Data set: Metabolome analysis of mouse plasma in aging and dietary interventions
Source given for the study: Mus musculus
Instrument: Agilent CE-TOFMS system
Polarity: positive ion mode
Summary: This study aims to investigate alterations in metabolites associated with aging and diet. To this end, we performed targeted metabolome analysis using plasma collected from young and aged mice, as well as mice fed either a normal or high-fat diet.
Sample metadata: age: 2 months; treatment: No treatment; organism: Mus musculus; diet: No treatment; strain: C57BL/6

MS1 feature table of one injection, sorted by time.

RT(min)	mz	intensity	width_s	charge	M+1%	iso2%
9.87	93.050	4.4e3	5	-	-	-
9.88	67.365	2.3e3	6	-	-	-
9.89	65.940	9.2e3	6	-	-	-
9.89	66.029	8.4e3	6	-	-	-
9.89	267.234	2.3e3	29	-	-	-
9.92	66.512	5.2e3	8	-	-	-
9.92	297.238	2.3e3	3	-	-	-
9.92	67.408	2.3e3	5	-	-	-
9.93	66.196	1.2e4	4	-	-	-
9.93	152.130	3.2e3	80	-	-	-
9.93	67.025	3.1e3	6	-	-	-
9.95	425.219	6.5e3	17	-	-	-
9.95	183.215	2.2e3	11	-	-	-
9.97	66.160	1.2e4	4	-	-	-
9.97	129.033	1.2e4	7	-	-	-
9.97	68.023	4.1e3	12	-	-	-
9.97	64.018	2.7e3	15	-	-	-
9.98	66.258	7.4e3	7	-	-	-
9.98	182.038	2.7e3	11	-	-	-
9.98	421.353	2.4e3	172	-	-	-
10.02	152.137	2.2e3	3	-	-	-
10.03	116.997	4.9e3	7	-	-	-
10.03	93.052	4.6e3	39	-	-	-
10.03	165.006	2.4e3	5	-	-	-
10.04	67.021	3.2e3	11	-	-	-
10.04	67.427	2.4e3	4	-	-	-
10.05	65.846	1.1e4	9	-	-	-
10.05	197.229	2.3e3	57	-	-	-
10.07	64.951	2.3e3	5	-	-	-
10.08	66.230	7.8e3	7	-	-	-
10.08	162.995	3.5e3	23	-	-	-
10.09	129.033	1.2e4	4	-	-	-
10.09	66.029	8.6e3	7	-	-	-
10.09	107.072	3.5e3	7	-	-	-
10.10	100.076	2.7e3	63	-	-	-
10.11	385.298	2.5e3	21	-	-	-
10.12	355.281	6.0e3	189	-	-	-
10.12	67.181	3.3e3	15	-	-	-
10.13	66.531	4.8e3	7	-	-	-
10.14	116.996	5.0e3	13	-	-	-
10.14	68.020	3.9e3	20	-	-	-
10.14	67.162	3.4e3	7	-	-	-
10.17	182.032	3.1e3	31	-	-	-
10.17	251.079	2.8e3	5	-	-	-
10.17	297.245	2.7e3	9	-	-	-
10.17	223.101	2.3e3	5	-	-	-
10.19	311.254	4.4e3	19	1	27	-
10.19	83.149	2.5e3	39	-	-	-
10.19	64.933	2.2e3	5	-	-	-
10.21	101.013	2.5e3	7	-	-	-
10.22	164.984	2.3e3	5	-	-	-
10.23	251.073	2.5e3	34	-	-	-
10.28	71.071	9.5e3	5	-	-	-
10.28	57.053	4.4e3	3	-	-	-
10.28	141.110	3.9e3	3	-	-	-
10.29	68.068	2.4e3	5	-	-	-
10.31	66.024	8.8e3	13	-	-	-
10.31	297.245	2.7e3	13	-	-	-
10.31	64.019	2.5e3	13	-	-	-
10.32	107.069	3.7e3	4	-	-	-
10.33	66.530	4.8e3	6	-	-	-
10.33	66.860	3.5e3	5	-	-	-
10.34	162.995	3.7e3	11	-	-	-
10.34	87.082	2.8e3	91	-	-	-
10.34	101.009	2.5e3	11	-	-	-
10.35	65.808	1.2e4	13	-	-	-
10.37	129.033	1.2e4	15	-	-	-
10.37	487.359	2.8e3	34	-	-	-
10.38	311.260	3.5e3	5	-	-	-
10.39	413.330	3.3e3	4	-	-	-
10.39	107.072	3.3e3	16	-	-	-
10.40	64.975	2.7e3	9	-	-	-
10.40	182.038	2.4e3	6	-	-	-
10.41	101.013	2.7e3	5	-	-	-
10.42	66.474	5.4e3	7	-	-	-
10.43	66.253	8.1e3	7	-	-	-
10.43	121.069	3.4e3	4	-	-	-
10.45	116.996	4.8e3	19	-	-	-
10.45	67.257	2.8e3	7	-	-	-
10.48	84.077	2.4e3	225	-	-	-
10.51	66.465	5.3e3	11	-	-	-
10.52	93.092	5.4e3	1530	-	-	-
10.53	66.441	5.8e3	8	-	-	-
10.53	66.484	5.1e3	6	-	-	-
10.54	93.054	3.7e3	4	-	-	-
10.54	165.014	2.6e3	10	-	-	-
10.55	107.069	3.5e3	21	-	-	-
10.57	297.238	2.4e3	7	-	-	-
10.58	67.011	3.1e3	5	-	-	-
10.59	83.150	2.4e3	5	-	-	-
10.59	182.038	2.3e3	3	-	-	-
10.60	66.281	7.1e3	7	-	-	-
10.60	66.502	5.0e3	8	-	-	-
10.62	385.290	2.6e3	9	-	-	-
10.63	65.827	1.2e4	7	-	-	-
10.63	66.521	5.1e3	6	-	-	-
10.63	182.032	2.9e3	3	-	-	-
10.64	129.029	1.2e4	19	-	-	-
10.64	67.290	2.7e3	8	-	-	-
10.65	66.024	8.5e3	3	-	-	-
